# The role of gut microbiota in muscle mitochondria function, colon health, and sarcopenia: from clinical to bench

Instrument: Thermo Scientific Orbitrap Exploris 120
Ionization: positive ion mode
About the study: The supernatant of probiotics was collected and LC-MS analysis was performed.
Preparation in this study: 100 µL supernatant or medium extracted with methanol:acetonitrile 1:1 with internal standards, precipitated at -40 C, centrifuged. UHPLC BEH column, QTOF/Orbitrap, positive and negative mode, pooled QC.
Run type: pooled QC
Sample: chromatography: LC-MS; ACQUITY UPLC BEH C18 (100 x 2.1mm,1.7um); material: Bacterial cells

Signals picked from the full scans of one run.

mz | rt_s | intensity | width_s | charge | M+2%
702.2 | 17 | 8.9e7 | 2 | 1 | -
776.2 | 17 | 6.7e7 | 2 | 1 | -
704.2 | 17 | 4.4e7 | 2 | 1 | -
850.2 | 17 | 3.6e7 | 2 | 1 | -
852.2 | 17 | 2.4e7 | 2 | 1 | -
924.3 | 17 | 1.3e7 | 2 | 1 | -
926.3 | 17 | 1.2e7 | 2 | 1 | -
554.2 | 17 | 5.3e7 | 3 | 1 | -
371.1 | 17 | 3.7e7 | 3 | 1 | 19
630.2 | 17 | 3.1e7 | 3 | 1 | -
556.2 | 17 | 1.7e7 | 3 | - | -
463.1 | 17 | 1.1e7 | 3 | - | -
445.1 | 17 | 1.1e7 | 3 | - | -
223.1 | 17 | 9.9e6 | 2 | - | -
355.1 | 17 | 7.3e6 | 3 | - | -
476.4 | 18 | 9.2e6 | 4 | - | -
627.5 | 18 | 7.6e6 | 3 | - | -
685.5 | 18 | 5.4e7 | 3 | 1 | -
663.5 | 18 | 4.5e7 | 3 | 1 | -
707.5 | 18 | 4.2e7 | 2 | 1 | 18
686.0 | 18 | 4.1e7 | 3 | - | -
664.0 | 18 | 3.7e7 | 3 | 1 | -
708.0 | 18 | 3.5e7 | 2 | 1 | -
641.5 | 18 | 2.8e7 | 3 | 1 | -
642.0 | 18 | 2.1e7 | 4 | 1 | -
693.5 | 18 | 1.6e7 | 3 | - | -
671.5 | 18 | 1.4e7 | 3 | - | -
520.4 | 18 | 1.3e7 | 3 | - | -
672.5 | 18 | 1.2e7 | 5 | 1 | -
650.5 | 18 | 1.2e7 | 3 | 1 | -
649.5 | 18 | 1.1e7 | 4 | - | -
672.0 | 18 | 1.1e7 | 3 | - | -
694.0 | 18 | 1.0e7 | 3 | - | -
684.5 | 18 | 9.1e6 | 3 | - | -
658.5 | 18 | 7.7e6 | 2 | - | -
652.5 | 19 | 4.0e7 | 3 | 1 | -
729.5 | 19 | 3.6e7 | 2 | 1 | -
730.0 | 19 | 3.0e7 | 2 | - | -
780.5 | 19 | 2.9e7 | 2 | 1 | -
643.5 | 19 | 2.4e7 | 3 | 1 | -
736.5 | 19 | 2.3e7 | 3 | 1 | -
752.0 | 19 | 2.0e7 | 3 | 1 | 26
665.5 | 19 | 2.0e7 | 2 | 1 | -
621.5 | 19 | 1.5e7 | 2 | 1 | -
774.0 | 19 | 1.1e7 | 2 | - | -
773.6 | 19 | 1.1e7 | 2 | - | -
621.9 | 19 | 1.1e7 | 2 | - | -
673.0 | 19 | 1.0e7 | 3 | 1 | -
752.5 | 19 | 9.2e6 | 2 | 1 | -
695.0 | 19 | 8.6e6 | 3 | - | -
716.0 | 19 | 7.7e6 | 2 | - | -
553.4 | 20 | 5.6e7 | 2 | 1 | -
531.4 | 20 | 4.4e7 | 2 | 1 | -
575.4 | 20 | 4.3e7 | 3 | 1 | -
597.4 | 20 | 3.9e7 | 2 | 1 | 19
553.9 | 20 | 3.4e7 | 2 | - | -
619.4 | 20 | 3.3e7 | 3 | 1 | -
597.9 | 20 | 2.8e7 | 2 | - | -
739.0 | 20 | 2.7e7 | 2 | 1 | -
509.4 | 20 | 2.5e7 | 3 | 1 | -
531.9 | 20 | 2.4e7 | 2 | - | -
619.9 | 20 | 2.3e7 | 3 | 1 | -
740.5 | 20 | 2.2e7 | 2 | 1 | -
784.6 | 20 | 2.2e7 | 3 | 1 | 15
645.0 | 20 | 2.2e7 | 4 | - | -
824.6 | 20 | 2.1e7 | 3 | 1 | -
717.0 | 20 | 2.0e7 | 3 | - | -
511.4 | 20 | 2.0e7 | 2 | - | -
533.4 | 20 | 1.9e7 | 3 | - | -
912.6 | 20 | 1.8e7 | 5 | 1 | -
509.9 | 20 | 1.8e7 | 2 | - | -
868.6 | 20 | 1.8e7 | 2 | 1 | -
555.4 | 20 | 1.7e7 | 2 | - | -
533.9 | 20 | 1.6e7 | 2 | - | -
956.7 | 20 | 1.5e7 | 4 | 1 | -
577.4 | 20 | 1.4e7 | 3 | - | -
511.9 | 20 | 1.2e7 | 2 | - | -
1000.7 | 20 | 1.1e7 | 3 | 1 | -
489.4 | 20 | 1.1e7 | 2 | - | -
555.9 | 20 | 1.1e7 | 3 | - | -
628.4 | 20 | 8.8e6 | 4 | - | -
922.6 | 20 | 7.8e6 | 3 | - | -
804.5 | 20 | 5.8e7 | 3 | 1 | -
848.6 | 20 | 5.5e7 | 3 | 1 | -
826.5 | 20 | 5.2e7 | 3 | 1 | -
782.5 | 20 | 5.2e7 | 3 | - | -
827.0 | 20 | 5.1e7 | 3 | 1 | -
870.6 | 20 | 5.0e7 | 3 | 1 | -
805.0 | 20 | 4.8e7 | 3 | 1 | -
760.5 | 20 | 4.4e7 | 3 | 1 | -
871.1 | 20 | 4.3e7 | 3 | - | -
849.1 | 20 | 4.1e7 | 3 | 1 | -
761.0 | 20 | 3.8e7 | 3 | - | -
892.6 | 20 | 3.5e7 | 3 | 1 | -
738.5 | 20 | 3.3e7 | 3 | 1 | -
893.1 | 20 | 3.0e7 | 3 | 1 | -
936.7 | 20 | 2.9e7 | 3 | 1 | 11
914.6 | 20 | 2.8e7 | 3 | 1 | -
630.4 | 20 | 2.7e7 | 3 | 1 | -
959.2 | 20 | 2.6e7 | 3 | 1 | -
